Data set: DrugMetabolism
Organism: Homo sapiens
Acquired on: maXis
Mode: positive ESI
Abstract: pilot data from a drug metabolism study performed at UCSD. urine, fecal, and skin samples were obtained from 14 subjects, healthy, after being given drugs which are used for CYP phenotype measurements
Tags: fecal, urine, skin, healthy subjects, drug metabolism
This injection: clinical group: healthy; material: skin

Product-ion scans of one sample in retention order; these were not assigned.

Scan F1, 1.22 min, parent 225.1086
mz,intensity
75.039,7
95.082,6
131.965,5
196.127,8
197.008,5
201.941,6
206.074,18
207.078,6
208.095,9
225.109,100

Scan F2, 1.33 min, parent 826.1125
mz,intensity
117.053,8
188.067,16
205.094,14
206.098,6
207.046,6
565.528,8
622.030,100
682.518,6
708.039,6
808.680,6

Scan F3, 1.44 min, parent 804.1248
mz,intensity
181.082,4
183.098,100
184.100,11
185.101,5
378.100,4
553.956,3
561.262,3
579.068,3
614.821,3
644.014,16

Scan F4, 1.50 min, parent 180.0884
mz,intensity
138.087,6
143.103,10
143.135,5
145.068,7
157.970,6
159.048,10
162.086,10
165.990,6
171.081,100
180.090,67

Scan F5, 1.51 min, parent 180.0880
mz,intensity
125.091,9
127.046,4
148.038,6
161.056,5
162.081,9
163.070,5
171.082,100
180.088,93

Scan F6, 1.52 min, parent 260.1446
mz,intensity
83.039,7
86.090,18
125.090,9
132.100,9
143.102,38
171.083,44
180.092,100
181.093,9
215.021,10
231.073,10

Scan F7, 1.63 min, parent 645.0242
mz,intensity
294.997,46
333.154,61
337.103,100
406.947,63
417.276,56
523.977,46
532.574,57
551.378,48
566.912,50
595.139,57

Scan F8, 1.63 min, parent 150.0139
mz,intensity
105.025,100
106.030,89
121.005,52
123.051,59
128.017,39
135.042,68
136.054,41
139.054,77

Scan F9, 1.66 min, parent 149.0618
mz,intensity
105.029,100
106.033,18
126.042,16
130.960,16
139.052,18

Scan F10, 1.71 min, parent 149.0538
mz,intensity
84.951,5
99.007,8
105.029,18
107.082,4
130.005,5
149.056,100

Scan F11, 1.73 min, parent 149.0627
mz,intensity
105.027,100
132.001,42

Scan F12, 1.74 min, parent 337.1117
mz,intensity
83.016,5
176.938,6
181.023,5
181.082,100
182.081,16
203.109,6
247.053,5
248.009,7
285.063,8
314.913,6

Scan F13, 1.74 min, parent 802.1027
mz,intensity
181.081,100
181.144,4
182.082,8
183.096,30
286.867,3
323.924,5
466.095,4
613.025,4
643.995,10
694.968,4

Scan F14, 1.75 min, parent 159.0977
mz,intensity
81.064,8
97.059,37
99.075,10
123.074,10
128.948,11
139.048,7
141.087,100
146.953,11
153.959,6
159.099,10

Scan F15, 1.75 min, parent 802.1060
mz,intensity
179.889,6
181.080,100
182.087,16
183.096,11
223.078,6
377.243,7
490.453,6
491.095,6
622.027,7
644.006,14

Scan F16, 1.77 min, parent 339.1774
mz,intensity
181.081,51
182.081,6
183.095,4
337.104,100

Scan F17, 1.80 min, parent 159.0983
mz,intensity
97.056,13
106.986,17
113.091,13
125.002,7
125.995,8
135.947,7
141.087,100
142.091,7
146.956,11
153.948,7

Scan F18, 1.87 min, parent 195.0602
mz,intensity
80.939,5
134.935,6
135.041,9
159.025,6
170.976,6
180.004,5
191.030,8
195.060,100

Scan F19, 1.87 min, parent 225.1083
mz,intensity
99.043,9
123.036,5
165.052,7
181.143,7
203.014,8
204.968,8
207.092,9
225.107,100

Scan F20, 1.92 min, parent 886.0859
mz,intensity
261.111,13
265.070,100
265.139,13
271.057,9
517.554,10
521.156,10
552.880,11
644.017,36
644.990,13
705.080,9

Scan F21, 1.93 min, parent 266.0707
mz,intensity
102.964,56
119.013,39
168.036,60
179.037,61
203.054,51
206.087,63
235.067,49
244.940,42
245.070,51
266.067,100

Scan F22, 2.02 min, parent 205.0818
mz,intensity
94.015,2
144.991,3
147.038,12
162.999,5
165.038,2
172.057,3
187.095,3
195.056,3
205.080,100

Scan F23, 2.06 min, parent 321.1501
mz,intensity
183.048,4
189.049,5
202.044,6
233.069,4
261.110,5
263.024,6
303.143,59
304.144,16
319.156,7
321.150,100

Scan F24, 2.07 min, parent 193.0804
mz,intensity
99.000,6
135.040,11
149.012,6
150.012,6
166.051,7
173.080,6
174.068,6
180.057,6
191.077,6
193.081,100

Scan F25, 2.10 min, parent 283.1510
mz,intensity
163.037,3
164.983,3
182.069,5
223.091,42
225.113,4
239.095,4
251.085,4
257.066,5
268.060,4
283.150,100

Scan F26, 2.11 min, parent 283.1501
mz,intensity
89.056,4
101.054,4
131.067,4
158.971,4
221.117,4
223.091,36
224.092,5
239.056,5
281.143,5
283.151,100

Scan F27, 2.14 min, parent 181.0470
mz,intensity
99.039,6
125.057,9
137.020,5
141.954,10
159.968,17
160.970,6
163.942,5
165.086,16
166.051,5
181.046,100

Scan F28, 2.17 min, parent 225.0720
mz,intensity
109.017,7
125.092,8
140.042,8
159.958,6
169.046,9
182.145,7
184.985,7
189.127,7
209.152,27
225.070,100

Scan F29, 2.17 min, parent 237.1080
mz,intensity
85.060,7
122.042,9
130.995,7
160.049,7
163.073,19
163.096,8
199.019,11
221.073,8
222.034,9
237.107,100

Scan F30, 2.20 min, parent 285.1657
mz,intensity
133.083,10
177.124,7
198.038,5
233.083,6
235.048,8
269.161,6
274.121,7
283.117,6
283.152,7
285.168,100

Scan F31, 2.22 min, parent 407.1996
mz,intensity
139.031,9
184.068,13
185.084,8
277.067,15
279.129,12
283.100,10
328.116,9
337.128,15
347.166,100
348.173,38

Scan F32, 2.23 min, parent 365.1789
mz,intensity
127.035,4
165.093,6
167.026,4
183.055,4
249.112,4
259.063,9
347.167,39
349.119,4
363.164,6
365.177,100

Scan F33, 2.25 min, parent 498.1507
mz,intensity
133.043,5
153.054,4
185.079,100
241.140,4
268.071,5
281.138,11
283.148,7
299.136,4
311.110,5
347.137,6

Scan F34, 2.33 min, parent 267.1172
mz,intensity
99.039,69
145.098,57
153.090,45
153.123,57
156.071,51
209.113,100
249.121,63
250.109,57
251.131,55
265.139,51

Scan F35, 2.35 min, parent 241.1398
mz,intensity
117.084,3
171.119,5
177.083,5
178.034,4
181.044,4
182.124,4
205.119,5
223.123,5
225.147,4
241.141,100

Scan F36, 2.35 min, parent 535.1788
mz,intensity
234.081,4
251.127,14
281.134,5
318.006,5
337.102,12
343.980,5
346.156,5
365.149,6
481.112,5
535.179,100

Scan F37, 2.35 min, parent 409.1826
mz,intensity
164.083,7
193.076,9
269.087,9
273.121,9
295.006,8
340.132,9
352.068,8
391.199,15
407.198,8
409.187,100

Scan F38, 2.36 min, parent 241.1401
mz,intensity
86.089,4
102.050,3
125.037,4
126.051,6
138.057,4
156.972,3
179.154,4
197.130,7
207.137,6
241.138,100

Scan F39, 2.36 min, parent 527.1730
mz,intensity
168.985,14
228.095,14
241.137,14
251.124,25
267.121,14
283.150,21
298.133,13
367.132,11
467.155,13
527.170,100

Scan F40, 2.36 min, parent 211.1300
mz,intensity
95.044,23
99.039,33
105.028,28
149.057,100
151.104,12
153.089,55
169.116,54
193.124,20
209.122,10
211.130,43

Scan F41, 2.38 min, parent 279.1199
mz,intensity
105.026,3
145.028,3
159.043,3
204.086,3
207.137,5
210.053,4
263.135,4
267.050,3
274.958,3
279.118,100

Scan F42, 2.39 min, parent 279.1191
mz,intensity
105.028,5
169.022,6
187.028,5
198.139,5
202.036,5
211.091,6
222.988,8
261.133,6
263.128,5
279.119,100

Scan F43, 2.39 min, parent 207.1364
mz,intensity
123.078,79
135.113,21
135.131,22
149.054,23
149.097,51
155.069,28
188.097,26
189.124,71
194.068,27
207.137,100

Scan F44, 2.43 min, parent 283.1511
mz,intensity
101.055,1
172.057,1
176.985,1
177.093,1
204.940,1
265.136,18
267.161,1
281.090,1
281.135,3
283.150,100

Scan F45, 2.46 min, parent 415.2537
mz,intensity
89.053,66
133.082,96
177.110,43
233.081,17
283.182,15
327.199,20
371.232,17
413.230,17
413.671,14
415.257,100

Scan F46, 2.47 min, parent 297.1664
mz,intensity
85.058,8
189.122,5
195.100,5
209.115,5
237.074,5
258.146,4
270.130,5
295.112,7
295.159,5
297.165,100

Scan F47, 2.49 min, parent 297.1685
mz,intensity
99.031,6
163.073,12
237.075,9
275.095,6
279.089,6
279.157,7
281.140,7
295.121,12
295.152,7
297.168,100

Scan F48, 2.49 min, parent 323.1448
mz,intensity
158.931,8
207.023,8
265.077,8
279.052,8
287.138,10
305.139,18
307.026,10
321.101,11
321.129,25
323.145,100

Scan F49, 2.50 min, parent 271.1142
mz,intensity
117.051,12
123.040,7
156.007,7
166.057,8
195.099,7
225.075,7
235.109,7
269.098,11
269.180,8
271.114,100

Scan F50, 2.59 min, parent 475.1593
mz,intensity
207.102,11
233.076,25
265.142,29
267.116,10
267.151,8
271.081,8
291.042,8
293.136,11
397.094,10
475.161,100

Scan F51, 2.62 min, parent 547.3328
mz,intensity
89.052,61
133.080,46
177.108,30
181.048,19
221.143,20
261.107,20
267.157,26
337.104,100
338.113,20
547.341,65

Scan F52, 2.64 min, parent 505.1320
mz,intensity
181.052,4
261.110,12
263.126,12
265.107,4
265.138,10
267.118,4
267.159,7
340.109,4
503.118,6
505.132,100

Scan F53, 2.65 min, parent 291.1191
mz,intensity
121.065,5
138.087,4
151.037,5
158.005,5
161.059,11
181.048,6
187.062,5
218.074,5
227.158,5
291.117,100

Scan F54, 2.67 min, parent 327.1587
mz,intensity
121.062,21
133.062,28
137.055,100
151.070,15
163.075,57
165.089,19
295.135,47
325.164,46
325.198,67
327.163,61

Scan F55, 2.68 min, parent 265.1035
mz,intensity
93.068,7
99.037,11
127.065,7
147.116,9
181.011,9
222.151,8
231.134,12
247.135,10
249.112,31
265.102,100

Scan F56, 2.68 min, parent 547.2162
mz,intensity
233.077,5
267.155,6
285.129,5
303.086,5
307.149,20
337.106,46
339.124,5
544.214,11
545.200,8
547.215,100

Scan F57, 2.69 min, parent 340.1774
mz,intensity
163.069,18
164.078,16
181.046,43
240.108,11
305.246,11
312.069,11
321.170,12
338.104,60
338.173,25
340.176,100

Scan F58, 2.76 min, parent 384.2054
mz,intensity
133.079,4
133.101,3
149.060,4
166.087,5
188.103,3
268.116,3
280.151,4
373.226,4
381.700,7
384.204,100

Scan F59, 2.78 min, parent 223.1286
mz,intensity
121.102,4
122.016,4
137.056,7
139.075,5
159.117,3
167.108,4
171.082,3
175.983,3
179.114,6
223.128,100

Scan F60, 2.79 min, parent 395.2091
mz,intensity
89.054,7
133.081,4
144.072,7
166.089,7
188.100,4
210.116,4
211.090,21
300.141,6
393.193,22
395.205,100

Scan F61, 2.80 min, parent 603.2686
mz,intensity
227.058,4
245.068,12
263.078,10
415.164,100
416.169,20
433.173,5

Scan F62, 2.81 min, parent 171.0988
mz,intensity
81.066,8
83.078,39
93.067,9
97.095,49
98.099,7
101.055,8
107.080,26
125.092,100
153.086,11
154.088,9

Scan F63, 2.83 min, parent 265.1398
mz,intensity
141.086,1
149.089,1
161.097,1
189.128,1
207.140,1
209.116,3
222.122,1
249.114,1
249.144,4
265.140,100

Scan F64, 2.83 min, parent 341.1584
mz,intensity
169.046,99
170.053,100
171.066,11
181.049,10
263.132,6
291.120,17
305.144,6
339.175,30
339.214,9
341.159,33

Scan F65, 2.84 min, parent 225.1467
mz,intensity
83.043,16
99.037,16
101.053,13
137.098,13
189.121,14
190.064,13
207.139,100
208.141,28
209.147,12
225.143,53

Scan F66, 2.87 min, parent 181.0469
mz,intensity
123.072,4
125.056,5
137.028,6
153.051,9
160.971,4
163.072,5
163.094,4
166.018,5
171.065,7
181.047,100

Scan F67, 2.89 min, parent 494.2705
mz,intensity
89.054,8
151.037,90
169.048,13
185.078,13
279.142,8
283.149,8
295.081,21
313.092,20
491.257,15
494.270,100

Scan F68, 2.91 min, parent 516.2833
mz,intensity
89.054,5
133.083,7
232.130,7
233.078,8
305.137,7
307.150,12
309.172,4
513.272,9
513.776,6
516.285,100

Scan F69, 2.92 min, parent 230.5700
mz,intensity
105.028,100
106.032,14
149.057,24
163.026,14
179.000,16
181.036,14
197.012,33
207.053,19
215.020,48
225.068,20

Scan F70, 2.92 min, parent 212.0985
mz,intensity
105.028,27
149.056,100
150.060,10

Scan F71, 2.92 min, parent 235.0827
mz,intensity
212.987,4
233.078,84
235.083,100

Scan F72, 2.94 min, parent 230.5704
mz,intensity
105.028,100
149.055,31
150.060,24
160.989,13
163.024,19
178.998,15
197.009,35
207.050,16
215.021,43
225.063,15

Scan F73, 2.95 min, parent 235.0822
mz,intensity
105.026,5
123.036,3
152.058,5
157.008,4
194.968,4
195.000,4
219.139,4
222.121,10
233.078,100
235.082,66

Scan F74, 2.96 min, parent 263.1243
mz,intensity
121.095,5
128.985,5
144.991,6
232.115,5
234.089,5
235.088,12
244.116,7
247.155,7
261.108,9
263.123,100

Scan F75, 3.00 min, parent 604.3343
mz,intensity
89.056,10
133.086,7
166.085,7
337.112,6
365.134,7
473.280,5
601.332,6
601.848,11
602.362,14
604.335,100

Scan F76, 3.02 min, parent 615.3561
mz,intensity
167.066,42
277.102,58
305.135,100
333.174,46
335.180,48
387.139,55
612.346,52
613.225,38
613.317,52
613.362,77

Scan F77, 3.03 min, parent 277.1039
mz,intensity
101.055,2
105.032,2
163.072,1
173.105,1
175.067,1
225.037,1
237.105,2
246.096,1
259.200,1
277.103,100

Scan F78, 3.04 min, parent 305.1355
mz,intensity
100.084,6
127.107,7
245.076,8
252.197,6
267.199,8
269.908,8
297.153,7
303.119,12
303.150,13
305.136,100

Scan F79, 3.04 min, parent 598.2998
mz,intensity
184.072,100
231.097,9
271.144,9
337.103,28
481.251,8
560.175,8
595.348,35
596.344,18
596.381,11
598.304,70

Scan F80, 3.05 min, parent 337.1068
mz,intensity
127.103,2
205.123,2
217.029,1
217.127,1
267.062,1
290.114,2
321.143,2
327.125,2
335.180,10
337.104,100

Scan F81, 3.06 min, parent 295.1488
mz,intensity
123.106,9
181.083,11
223.098,8
233.067,12
234.124,9
239.090,8
257.176,9
277.181,15
293.173,16
295.152,100

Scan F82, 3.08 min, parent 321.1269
mz,intensity
85.057,41
123.037,56
235.127,46
241.105,30
242.115,34
244.119,29
302.146,37
317.093,32
319.112,41
319.151,100

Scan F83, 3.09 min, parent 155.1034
mz,intensity
93.066,11
95.080,51
99.036,6
99.077,9
109.096,24
119.082,9
120.083,6
131.003,6
137.094,31
155.104,100

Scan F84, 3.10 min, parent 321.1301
mz,intensity
123.037,15
145.036,11
161.005,12
176.091,10
216.099,11
233.123,10
236.131,11
291.141,14
319.149,23
321.130,100

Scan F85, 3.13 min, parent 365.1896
mz,intensity
123.036,30
195.095,36
209.113,27
249.108,100
267.155,35
284.148,29
307.160,31
345.230,39
349.197,42
363.179,89

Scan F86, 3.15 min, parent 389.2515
mz,intensity
151.110,7
244.090,8
273.110,7
298.116,17
339.108,10
351.035,8
369.152,7
375.835,9
387.149,15
389.251,100

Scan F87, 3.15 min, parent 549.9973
mz,intensity
133.079,14
141.092,6
233.072,19
249.138,7
267.122,7
273.072,8
337.105,100
338.106,30
350.203,11
547.282,8

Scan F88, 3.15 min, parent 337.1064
mz,intensity
175.074,2
209.093,1
239.048,1
243.158,2
317.136,1
319.167,1
321.146,2
329.171,1
335.181,20
337.104,100

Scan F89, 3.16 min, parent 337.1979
mz,intensity
137.087,2
141.085,2
192.023,2
248.142,2
291.142,2
296.052,3
319.194,2
335.183,21
335.223,4
337.197,100

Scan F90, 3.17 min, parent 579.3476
mz,intensity
133.083,15
267.159,26
337.108,46
366.146,18
366.206,14
523.319,12
576.321,16
577.301,44
577.332,31
579.354,100

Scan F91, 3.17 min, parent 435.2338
mz,intensity
233.071,7
262.177,5
267.135,6
285.146,5
303.703,6
393.203,6
399.200,6
433.221,29
433.257,36
435.238,100

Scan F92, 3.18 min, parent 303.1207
mz,intensity
168.060,10
211.079,12
217.066,15
243.213,12
245.081,11
249.146,10
261.181,16
280.142,12
301.141,19
303.120,100

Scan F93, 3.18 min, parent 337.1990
mz,intensity
158.054,3
183.122,4
203.071,5
240.097,4
248.051,3
277.143,3
308.987,3
321.210,4
335.184,37
337.199,100

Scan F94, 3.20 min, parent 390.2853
mz,intensity
187.093,80
207.063,59
233.081,49
261.226,90
339.176,55
354.271,100
355.258,58
372.205,68
373.223,54
388.181,80

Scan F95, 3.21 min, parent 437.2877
mz,intensity
179.103,6
195.098,6
209.079,8
215.023,6
217.139,7
224.128,6
247.082,8
435.235,75
435.269,43
437.284,100

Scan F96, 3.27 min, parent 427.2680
mz,intensity
111.042,14
143.101,13
165.092,19
243.145,11
267.154,12
317.140,18
325.035,12
399.063,11
425.222,45
427.267,100

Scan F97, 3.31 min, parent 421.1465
mz,intensity
213.111,3
227.126,8
231.122,7
245.137,5
383.210,2
401.222,4
402.219,2
419.194,3
419.242,14
421.147,100

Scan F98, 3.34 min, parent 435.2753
mz,intensity
172.102,4
175.094,4
251.127,4
319.151,7
325.124,4
390.244,4
400.183,5
401.206,4
433.214,34
435.269,100

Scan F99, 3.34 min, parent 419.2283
mz,intensity
125.092,29
189.114,19
213.111,33
227.127,85
231.118,32
245.138,36
383.209,24
384.219,14
401.216,100
402.225,20

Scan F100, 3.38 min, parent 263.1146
mz,intensity
261.109,100
263.114,24
